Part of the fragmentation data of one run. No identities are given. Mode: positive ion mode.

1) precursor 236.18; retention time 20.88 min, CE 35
86.08(100) 87.13(5)

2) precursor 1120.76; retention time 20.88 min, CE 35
1102.44(100) 1044.53(42) 666.38(39) 665.25(27) 1101.30(24) 1088.90(21) 1057.85(17) 1103.33(16) 1066.67(15) 1094.76(14) 893.34(13) 1083.27(13) 1075.75(11) 1098.97(10) 1084.59(9) 1052.40(9) 1107.13(9) 1069.37(8) 892.30(7) 879.76(7) 1103.97(6) 1014.75(6) 1033.71(6) 1085.64(5) 1095.90(5) 988.05(5) 972.97(5) 1089.76(5)

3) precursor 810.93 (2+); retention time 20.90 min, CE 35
736.67(100) 679.90(39) 680.55(33) 722.69(18) 1164.57(18) 788.15(17) 737.62(17) 666.20(16) 1165.63(12) 1221.55(8) 1065.54(7) 728.01(7) 1222.65(6) 793.16(5) 1066.53(5) 994.56(5) 723.65(5) 1166.60(4) 681.60(3) 666.97(2) 995.56(2) 793.98(2) 1223.61(2) 788.95(2) 308.21(2)

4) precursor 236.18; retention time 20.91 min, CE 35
86.09(100) 87.06(6)

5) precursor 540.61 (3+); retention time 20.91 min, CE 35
736.66(100) 491.48(18) 737.48(17) 680.15(8) 497.85(5) 509.73(5) 525.60(3) 728.05(2)

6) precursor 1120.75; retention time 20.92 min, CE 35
1102.38(100) 1101.09(85) 1098.28(61) 1097.33(52) 666.47(44) 1089.09(34) 1044.48(30) 1045.83(27) 1048.54(24) 1083.84(24) 1051.71(22) 1089.98(22) 1092.80(21) 1052.38(21) 1065.27(18) 1081.15(18) 1063.66(18) 1060.20(17) 1050.79(17) 1074.44(16) 1091.50(16) 1078.79(15) 1043.73(15) 1058.03(15) 1058.70(14) 1095.26(13) 486.32(12) 1103.36(12)

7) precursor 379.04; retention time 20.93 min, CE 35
310.01(100) 311.97(27) 311.08(13)

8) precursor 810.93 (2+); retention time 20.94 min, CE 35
736.66(100) 680.07(46) 737.57(20) 1164.63(17) 722.67(13) 666.58(11) 787.79(11) 1165.59(11) 1221.64(9) 665.84(9) 788.40(9) 1065.56(7) 681.11(6) 793.64(6) 727.81(6) 1222.63(5) 994.54(5) 789.06(4) 1066.47(3) 308.32(3) 1067.67(3) 1166.63(2) 728.53(2) 723.57(2) 794.66(2) 538.27(2) 456.28(2) 626.48(2)

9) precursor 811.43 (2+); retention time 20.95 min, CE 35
736.61(100) 680.09(64) 788.17(23) 737.56(21) 1164.64(18) 681.06(16) 1165.63(14) 665.87(12) 1065.53(10) 728.17(9) 1221.55(9) 723.01(8) 666.69(8) 722.40(8) 788.95(6) 793.12(6) 1166.64(5) 1222.57(5) 794.12(4) 994.54(4) 308.22(4) 995.45(4) 1066.52(4) 723.75(3) 780.42(3) 538.47(3) 456.30(3) 1223.59(2)

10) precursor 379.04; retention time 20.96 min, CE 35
310.04(100) 312.10(28) 311.15(17)

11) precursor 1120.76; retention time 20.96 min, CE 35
1095.55(100) 1102.53(65) 1101.28(62) 1097.13(60) 1094.69(51) 1097.95(42) 666.28(36) 1083.40(29) 1064.25(28) 1088.70(25) 1057.59(23) 1084.70(22) 1066.82(22) 1098.94(21) 1100.15(21) 1058.41(20) 1091.74(19) 1089.35(18) 665.35(18) 1052.24(16) 1043.08(15) 1103.61(15) 1060.95(14) 1045.71(14) 1054.32(14) 1060.09(14) 1074.46(14) 1073.43(12)

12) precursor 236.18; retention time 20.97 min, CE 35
86.02(100) 87.08(6)

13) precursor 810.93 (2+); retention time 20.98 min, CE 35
736.67(100) 680.05(55) 1164.63(18) 788.12(17) 737.48(15) 723.17(9) 680.90(9) 722.43(8) 1221.62(8) 1165.66(8) 666.45(8) 665.84(7) 1065.51(7) 793.58(7) 788.91(6) 1222.59(5) 1066.52(5) 994.59(5) 727.87(4) 1166.60(4) 667.13(3) 738.17(3) 681.51(3) 1223.57(3) 308.26(3) 1067.51(2)

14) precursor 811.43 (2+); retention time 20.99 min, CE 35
736.43(100) 737.13(77) 680.55(54) 679.85(46) 666.24(31) 1164.57(30) 788.15(24) 1165.56(21) 722.72(18) 738.04(15) 1221.58(14) 793.24(13) 1222.71(12) 1065.48(11) 723.66(8) 994.51(7) 1166.59(7) 1066.62(6) 727.70(6) 788.91(5) 794.20(4) 308.32(4) 681.50(4) 795.54(3) 671.35(3) 456.22(3) 1223.69(3) 538.33(3)

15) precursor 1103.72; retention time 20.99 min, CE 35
665.41(100) 666.40(51) 1043.53(42) 1083.57(26) 647.31(23) 1044.59(22) 1084.62(16) 892.37(15) 485.21(12) 486.27(11) 834.40(11) 667.37(9) 607.36(8) 1045.60(8) 632.44(8) 648.39(7) 893.37(7) 608.41(7) 514.14(6) 1085.69(6) 859.34(6) 339.32(6) 536.20(5) 745.54(5) 891.39(5) 1086.70(5) 372.23(5) 746.38(5)

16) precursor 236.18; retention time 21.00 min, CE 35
86.02(100) 87.11(6)

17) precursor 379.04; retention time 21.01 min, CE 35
309.98(100) 312.04(29) 311.04(14)

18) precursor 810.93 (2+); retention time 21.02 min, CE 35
736.66(100) 680.10(57) 737.57(22) 722.66(20) 1164.59(19) 666.09(18) 681.01(17) 788.06(15) 1221.62(9) 1165.62(8) 794.23(8) 1222.61(6) 1065.54(6) 994.54(5) 793.19(5) 1066.57(4) 1166.68(4) 727.72(4) 789.04(3) 723.74(3) 1223.82(3) 308.22(3) 667.08(3)

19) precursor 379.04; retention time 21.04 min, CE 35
309.94(100) 312.09(27) 310.99(13)

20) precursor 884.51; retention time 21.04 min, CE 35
866.50(100) 867.55(60) 864.66(17) 868.40(7) 787.77(7) 803.37(6) 770.47(5) 849.02(5) 771.63(4) 396.24(4) 721.55(4) 801.28(4) 706.80(3) 392.07(3) 792.30(3) 664.33(3) 736.53(3) 674.31(3) 714.38(3) 705.59(3) 413.15(3) 693.41(2) 738.89(2) 687.05(2) 558.52(2)

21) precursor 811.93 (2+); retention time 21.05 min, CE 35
737.19(100) 736.36(80) 680.09(76) 788.14(27) 1164.58(23) 1165.61(16) 723.10(15) 681.09(14) 1065.55(13) 665.92(12) 666.64(11) 1221.68(10) 722.44(9) 793.63(9) 727.66(8) 1222.60(7) 1066.60(6) 994.56(6) 792.83(5) 789.27(4) 308.30(4) 1166.64(4) 794.56(4) 995.46(4) 671.23(3) 1223.71(3) 728.71(3) 538.32(3)

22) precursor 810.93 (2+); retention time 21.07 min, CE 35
737.13(100) 736.34(84) 679.83(65) 680.57(49) 666.17(32) 1164.62(30) 722.44(22) 1165.66(19) 788.51(18) 787.89(17) 1065.50(15) 1221.52(13) 793.65(12) 737.99(11) 1222.62(10) 723.21(10) 1166.66(9) 727.71(8) 681.39(8) 792.81(6) 994.50(5) 666.99(5) 1066.53(5) 1136.68(5) 308.27(4) 1358.76(4) 995.51(3) 794.52(3)

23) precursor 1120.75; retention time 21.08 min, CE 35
1102.57(100) 665.44(35) 1101.77(27) 1044.53(26) 1084.84(19) 666.49(18) 1058.09(10) 893.45(10) 667.31(8) 891.83(7) 486.51(7) 834.62(6) 861.39(6) 875.85(5) 999.74(5) 1047.55(5) 1064.26(5) 892.58(5) 470.38(5) 648.49(5) 1045.61(4) 539.52(4) 1085.86(4) 1074.83(4) 559.15(4) 1103.29(4) 797.52(4) 1015.69(3)

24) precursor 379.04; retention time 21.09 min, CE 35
310.02(100) 312.01(27) 311.15(15)

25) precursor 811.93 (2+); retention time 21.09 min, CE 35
736.67(100) 680.11(53) 737.57(25) 1164.59(20) 722.69(20) 787.85(14) 681.03(13) 1165.52(12) 666.57(11) 665.89(10) 1065.58(9) 788.60(8) 1066.56(7) 1221.61(6) 1166.63(6) 793.98(6) 793.24(5) 1222.58(4) 308.22(4) 994.50(4) 728.20(4) 723.52(4) 727.35(3) 995.55(3) 538.32(2) 789.45(2) 795.03(2)

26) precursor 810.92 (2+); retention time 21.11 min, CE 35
736.70(100) 680.10(53) 737.59(20) 1164.55(16) 666.18(15) 788.08(13) 1165.60(12) 680.89(9) 1221.55(8) 1222.57(8) 793.80(8) 1065.46(7) 722.96(7) 722.36(7) 1066.49(5) 1223.75(4) 681.54(4) 788.92(4) 1166.59(3) 994.38(3) 727.69(3) 666.94(3) 728.49(2) 1067.70(2) 456.39(2)

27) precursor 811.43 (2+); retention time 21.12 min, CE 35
736.44(100) 737.15(78) 680.11(71) 722.68(26) 788.20(24) 1164.61(23) 680.93(17) 1165.61(14) 666.55(13) 1065.57(12) 665.91(12) 1221.60(11) 727.61(9) 738.05(9) 793.60(8) 681.67(7) 789.04(6) 1166.62(6) 1222.64(6) 994.54(6) 1066.66(5) 792.87(5) 723.53(5) 439.31(4) 995.57(4) 308.33(4) 671.61(3) 764.44(3)

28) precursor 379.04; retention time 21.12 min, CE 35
310.02(100) 312.03(28) 311.09(16)

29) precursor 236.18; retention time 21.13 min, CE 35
86.07(100) 87.03(7)

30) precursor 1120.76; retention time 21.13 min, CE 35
1102.22(100) 1102.84(96) 1044.54(89) 666.38(82) 665.30(41) 1103.63(32) 893.57(32) 1084.75(30) 647.47(12) 1045.57(11) 892.17(11) 1092.99(8) 486.17(8) 920.61(8) 599.35(7) 620.47(7) 1025.89(7) 810.67(7) 861.43(7) 1095.11(6) 648.40(6) 940.76(5) 682.39(4) 860.47(4) 570.50(4) 1042.50(4) 765.79(4) 876.47(4)

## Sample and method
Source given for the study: Solanum melongena
Acquired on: LTQ-FT (Thermo Fisher Scientific)
This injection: tissue: flesh of fruit; cultivar: Senryounigou; organism: Solanum melongena
Project: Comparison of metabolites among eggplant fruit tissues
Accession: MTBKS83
